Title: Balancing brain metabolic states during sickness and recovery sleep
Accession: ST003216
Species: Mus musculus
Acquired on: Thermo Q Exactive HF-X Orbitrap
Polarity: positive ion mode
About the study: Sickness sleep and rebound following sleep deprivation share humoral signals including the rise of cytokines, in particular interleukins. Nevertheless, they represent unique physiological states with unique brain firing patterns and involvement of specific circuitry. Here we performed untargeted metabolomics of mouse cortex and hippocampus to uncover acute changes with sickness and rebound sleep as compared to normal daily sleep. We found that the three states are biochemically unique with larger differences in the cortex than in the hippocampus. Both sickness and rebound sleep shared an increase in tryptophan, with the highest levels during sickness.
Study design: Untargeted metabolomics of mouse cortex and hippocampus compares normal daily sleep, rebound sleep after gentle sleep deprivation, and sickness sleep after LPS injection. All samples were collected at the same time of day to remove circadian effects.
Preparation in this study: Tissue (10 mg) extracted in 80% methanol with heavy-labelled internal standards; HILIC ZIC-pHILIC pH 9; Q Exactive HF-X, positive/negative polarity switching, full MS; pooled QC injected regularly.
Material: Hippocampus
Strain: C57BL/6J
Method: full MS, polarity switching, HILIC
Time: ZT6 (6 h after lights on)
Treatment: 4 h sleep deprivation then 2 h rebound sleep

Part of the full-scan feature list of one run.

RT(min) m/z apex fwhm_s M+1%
0.76 126.0662 1.6e6 5 -
0.76 125.0821 1.4e6 5 -
0.76 113.0709 1.3e6 5 -
0.76 165.0771 1.3e6 8 -
0.76 128.0818 1.3e6 8 -
0.76 163.0978 1.3e6 8 -
0.76 138.0662 1.2e6 5 -
0.76 152.0818 1.2e6 5 -
0.76 99.0552 1.1e6 5 -
0.76 84.0556 1.1e6 5 -
0.76 154.0974 1.0e6 10 -
0.76 167.0927 9.1e5 8 -
0.76 156.0767 8.7e5 7 -
0.76 176.0928 8.1e5 5 -
0.76 95.0603 7.8e5 5 -
0.76 111.0553 7.3e5 5 -
0.76 191.0927 6.9e5 8 -
0.76 102.0662 6.8e5 5 -
0.76 148.0869 6.7e5 7 -
0.76 117.0658 6.4e5 5 -
0.76 202.1084 6.3e5 10 -
0.76 127.0865 5.9e5 5 -
0.76 100.0505 5.8e5 5 -
0.76 150.0661 5.1e5 5 -
0.76 142.0611 5.1e5 8 -
0.76 87.0553 4.9e5 5 -
0.76 209.1032 4.8e5 5 -
0.76 109.0760 4.6e5 5 -
0.76 168.0767 4.3e5 8 -
0.76 115.0865 3.8e5 7 -
0.76 138.1026 3.6e5 7 -
0.76 129.0658 3.6e5 5 -
0.76 184.1080 3.5e5 5 -
0.76 141.0658 3.2e5 7 -
0.76 139.0866 3.0e5 7 -
0.80 85.0760 1.8e6 5 -
0.80 103.0865 4.6e5 10 -
0.90 110.0712 5.3e5 5 -
0.90 97.0760 3.5e5 5 -
1.09 194.0845 5.0e6 43 -
1.15 88.0757 6.5e6 15 -
1.20 212.0893 3.3e5 26 -
1.22 671.3103 5.9e5 7 39
1.24 385.2733 4.5e6 9 23
1.24 475.2967 2.1e6 8 25
1.24 884.5429 1.3e6 8 72
1.24 577.5184 1.0e6 9 43
1.24 492.3232 9.7e5 8 23
1.24 672.3416 8.8e5 8 24
1.24 655.3157 6.6e5 8 30
1.24 290.1887 4.1e5 8 51
1.24 440.2672 3.9e5 8 -
1.24 419.2341 3.9e5 7 -
1.24 688.4987 3.6e5 7 37
1.26 515.2893 1.7e6 9 28
1.26 352.2971 6.3e5 8 -
1.26 834.5272 5.8e5 8 59
1.26 434.7796 5.6e5 9 37
1.26 227.1276 3.6e5 10 -
1.26 384.5815 3.6e5 7 74
1.26 82.9892 3.1e5 7 -
1.28 627.5343 2.8e6 9 45
1.28 551.3338 1.4e6 9 25
1.28 625.5184 1.4e6 9 44
1.28 599.5029 1.3e6 10 50
1.28 788.5427 1.0e6 9 46
1.28 904.5902 8.8e5 8 43
1.28 469.3284 8.6e5 9 26
1.28 651.5339 7.3e5 11 44
1.28 812.5428 7.2e5 9 47
1.28 790.5590 6.3e5 7 42
1.28 880.5116 5.6e5 8 67
1.28 902.5745 4.1e5 8 68
1.28 518.4048 4.0e5 7 -
1.28 887.5642 3.4e5 9 69
1.28 876.5587 3.0e5 8 -
1.30 339.2889 1.4e6 11 -
1.30 557.2867 4.5e5 8 29
1.30 762.5265 4.5e5 8 55
1.30 322.2737 4.2e5 6 -
1.30 554.3068 3.9e5 9 -
1.30 346.2736 3.7e5 6 -
1.30 483.3675 3.1e5 9 -
1.32 272.2217 5.6e6 8 15
1.32 548.3342 2.5e6 8 26
1.32 293.1905 1.3e6 10 45
1.32 532.3393 1.2e6 8 33
1.32 504.3079 1.2e6 10 33
1.32 295.1902 8.4e5 8 -
1.32 319.2264 7.0e5 8 -
1.32 303.2315 6.3e5 10 -
1.32 449.1482 5.6e5 8 -
1.32 305.2472 4.3e5 7 -
1.32 644.3917 4.3e5 9 -
1.32 604.3590 4.2e5 8 -
1.32 588.3646 4.1e5 7 -
1.32 316.2843 3.7e5 9 -
1.32 466.1748 3.4e5 7 -
1.32 616.3603 3.4e5 8 -
1.32 329.2469 3.3e5 4 -
1.33 562.3496 1.4e6 8 33
1.33 107.0488 1.3e6 4 -
1.33 520.3029 1.3e6 8 30
1.33 297.2421 1.0e6 13 -
1.33 530.3236 8.4e5 9 32
1.33 560.3341 8.1e5 7 -
1.33 271.2263 7.5e5 9 -
1.33 246.1520 7.4e5 6 -
1.33 546.3186 7.0e5 10 39
1.33 546.3546 4.9e5 7 -
1.33 295.2264 4.7e5 8 -
1.33 315.1952 4.5e5 4 -
1.33 544.3391 3.8e5 7 -
1.33 600.3654 3.7e5 10 -
1.33 337.2733 3.6e5 11 -
1.33 301.2159 3.5e5 7 -
1.33 590.3806 3.5e5 7 -
1.33 646.1930 3.5e5 7 -
1.33 416.2273 3.2e5 6 -
1.33 628.3969 3.2e5 8 -
1.35 776.5584 4.2e6 7 48
1.35 766.5379 3.6e6 7 52
1.35 774.5422 3.3e6 8 53
1.35 750.5428 2.9e6 7 56
1.35 752.5588 2.3e6 7 52
1.35 790.5373 2.3e6 10 60
1.35 728.5576 1.2e6 8 -
1.35 702.5425 6.6e5 6 -
1.35 623.5027 4.1e5 7 -
1.35 111.0804 3.5e5 8 -
1.37 581.2422 3.2e6 8 29
1.37 740.5218 2.6e6 7 44
1.37 724.5268 1.9e6 7 39
1.37 70.9217 1.5e6 6 -
1.37 744.5535 1.2e6 7 38
1.37 70.9223 1.0e6 6 -
1.37 740.3675 8.1e5 4 -
1.37 718.5363 7.8e5 7 -
1.39 79.4952 5.1e6 7 -
1.39 107.0490 4.6e6 8 -
1.39 70.8102 4.1e6 7 -
1.39 259.1689 3.7e6 8 21
1.39 178.6148 3.6e6 7 -
1.39 363.1909 3.4e6 9 -
1.39 621.3099 3.4e6 7 33
1.39 72.7020 2.9e6 7 -
1.39 79.4960 2.9e6 7 -
1.39 178.6173 2.9e6 7 -
1.39 663.4527 2.7e6 9 45
1.39 70.8108 2.6e6 7 -
1.39 712.4524 2.4e6 7 48
1.39 72.7026 1.8e6 7 -
1.39 178.8656 1.6e6 8 -
1.39 455.1804 1.4e6 6 -
1.39 159.3242 1.4e6 8 -
1.39 638.3348 1.3e6 8 43
1.39 178.8681 1.2e6 8 -
1.39 159.3262 1.1e6 8 -
1.39 163.5807 9.8e5 7 -
1.39 219.1739 8.9e5 18 -
1.39 72.8134 8.3e5 6 -
1.39 610.3345 8.3e5 9 -
1.39 79.6067 7.9e5 7 -
1.39 258.1156 7.3e5 7 -
1.39 601.3114 7.1e5 8 -
1.39 163.5828 6.9e5 7 -
1.41 490.4013 3.5e6 10 30
1.41 531.2734 2.5e6 8 28
1.41 141.0657 1.5e6 9 -
1.41 657.3739 1.2e6 9 -
1.41 678.3310 1.2e6 9 -
1.41 458.4196 1.2e6 6 -
1.41 746.4572 1.1e6 8 -
1.41 548.3000 1.1e6 7 -
1.41 525.1796 1.0e6 13 -
1.41 542.2062 9.2e5 9 -
1.41 680.4794 7.8e5 11 -
1.41 641.3787 6.5e5 6 -
1.41 219.1700 5.8e5 7 -
1.41 340.3569 5.2e5 4 -
1.43 920.5916 4.0e6 9 60
1.43 399.2501 2.9e6 9 -
1.43 742.6351 2.6e6 9 44
1.43 391.2837 2.1e6 9 42
1.43 420.2525 1.7e6 13 -
1.43 440.4090 1.1e6 7 -
1.43 468.3443 1.1e6 16 -
1.43 488.3572 9.9e5 8 -
1.43 371.1008 9.8e5 8 -
1.43 597.5559 9.1e5 7 -
1.43 584.4726 9.1e5 8 -
1.43 140.0106 8.7e5 22 -
1.43 532.3837 7.3e5 10 -
1.43 615.4546 6.4e5 6 -
1.43 112.8289 5.3e5 8 -
1.43 112.8278 5.3e5 8 -
1.45 325.1389 6.5e6 14 19
1.45 834.5998 4.4e6 13 59
1.45 98.9841 3.0e6 19 -
1.45 84.5077 2.5e6 13 -
